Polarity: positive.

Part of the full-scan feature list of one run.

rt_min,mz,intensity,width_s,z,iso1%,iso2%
14.99,542.176,6.6e1,3,-,-,-
14.99,223.979,3.6e1,6,-,-,-
14.99,281.235,3.4e1,4,-,-,-
14.99,580.543,2.9e1,6,-,-,-
14.99,843.362,2.5e1,2,-,-,-
14.99,138.977,2.2e1,12,-,-,-
14.99,619.547,2.0e1,5,-,-,-
14.99,117.967,1.9e1,7,-,-,-
14.99,466.407,1.6e1,6,-,-,-
15.00,830.424,5.2e1,3,-,-,-
15.00,101.015,2.8e1,4,-,-,-
15.00,646.568,2.4e1,6,-,-,-
15.00,453.750,2.2e1,4,-,-,-
15.00,571.423,1.7e1,3,-,-,-
15.01,551.388,4.8e1,5,-,-,-
15.01,223.983,3.9e1,10,-,-,-
15.01,554.403,3.4e1,4,-,-,-
15.01,338.320,2.9e1,2,-,-,-
15.01,618.552,2.6e1,6,-,-,-
15.01,291.605,1.9e1,4,-,-,-
15.02,730.450,6.1e1,3,-,-,-
15.02,618.542,3.4e1,8,-,-,-
15.02,641.081,3.3e1,17,-,-,-
15.02,239.226,2.4e1,9,-,-,-
15.03,536.478,4.1e1,5,-,-,-
15.03,580.166,4.1e1,21,-,-,-
15.03,284.901,3.8e1,6,-,-,-
15.03,532.443,2.9e1,5,-,-,-
15.03,992.478,2.6e1,4,-,-,-
15.03,283.275,2.3e1,8,-,-,-
15.03,1013.455,2.3e1,6,-,-,-
15.04,510.462,4.0e1,8,1,37,-
15.04,454.398,3.1e1,5,-,-,-
15.04,1025.386,2.6e1,3,-,-,-
15.04,660.587,2.4e1,10,-,-,-
15.04,674.618,2.0e1,3,-,-,-
15.04,508.457,4.4e1,10,-,-,-
15.04,546.460,3.3e1,5,-,-,-
15.04,624.587,2.8e1,7,-,-,-
15.04,684.101,2.5e1,9,-,-,-
15.04,100.963,2.2e1,10,-,-,-
15.05,468.418,2.5e1,5,-,-,-
15.05,304.954,2.4e1,6,-,-,-
15.05,525.496,2.0e1,4,-,-,-
15.05,977.452,1.7e1,5,-,-,-
15.06,182.961,5.7e1,19,-,-,-
15.06,564.506,4.3e1,3,-,-,-
15.06,101.013,3.0e1,9,-,-,-
15.06,386.173,2.4e1,4,-,-,-
15.06,465.231,2.2e1,6,-,-,-
15.06,581.172,2.0e1,5,-,-,-
15.06,682.093,1.9e1,4,-,-,-
15.06,470.438,1.6e1,2,-,-,-
15.07,243.877,7.7e1,19,-,-,-
15.07,975.471,5.0e1,4,-,-,-
15.07,385.178,3.1e1,4,-,-,-
15.07,433.220,1.9e1,2,-,-,-
15.07,927.154,1.6e1,6,-,-,-
15.08,594.547,4.5e1,10,-,-,-
15.08,114.018,2.8e1,29,-,-,-
15.08,558.454,2.0e1,6,-,-,-
15.09,713.436,6.6e1,4,-,-,-
15.09,532.449,3.0e1,6,-,-,-
15.09,265.243,2.4e1,4,-,-,-
15.09,504.426,1.7e1,6,-,-,-
15.09,309.280,4.3e1,3,-,-,-
15.09,622.577,3.8e1,10,-,-,-
15.09,566.512,3.7e1,4,-,-,-
15.09,604.538,3.0e1,8,-,-,-
15.09,611.444,2.3e1,5,-,-,-
15.09,468.250,2.2e1,8,-,-,-
15.09,631.552,1.5e1,6,-,-,-
15.10,291.258,4.2e1,4,-,-,-
15.10,520.451,3.9e1,5,-,-,-
15.10,648.595,2.9e1,4,-,-,-
15.10,664.633,2.5e1,5,-,-,-
15.10,619.545,2.3e1,4,-,-,-
15.10,537.479,2.2e1,8,-,-,-
15.10,767.415,1.9e1,7,-,-,-
15.11,100.016,6.6e1,44,-,-,-
15.11,182.958,5.7e1,4,-,-,-
15.11,976.484,3.2e1,13,-,-,-
15.11,635.589,1.8e1,7,-,-,-
15.11,605.526,1.8e1,6,-,-,-
15.11,137.970,1.6e1,5,-,-,-
15.12,467.244,5.6e1,4,-,-,-
15.12,529.220,4.6e1,2,-,-,-
15.12,546.469,3.6e1,5,-,-,-
15.12,554.390,3.6e1,7,-,-,-
15.12,636.593,3.1e1,3,-,-,-
15.12,559.336,3.0e1,7,-,-,-
15.12,239.230,2.5e1,10,-,-,-
15.12,484.463,2.0e1,5,-,-,-
15.13,112.520,9.3e1,46,-,-,-
15.13,101.076,5.8e1,16,-,-,-
15.13,559.347,4.2e1,10,-,-,-
15.13,113.968,2.7e1,16,-,-,-
15.13,538.171,1.7e1,6,-,-,-
15.14,144.984,5.0e1,9,-,-,-
15.14,101.012,4.2e1,7,-,-,-
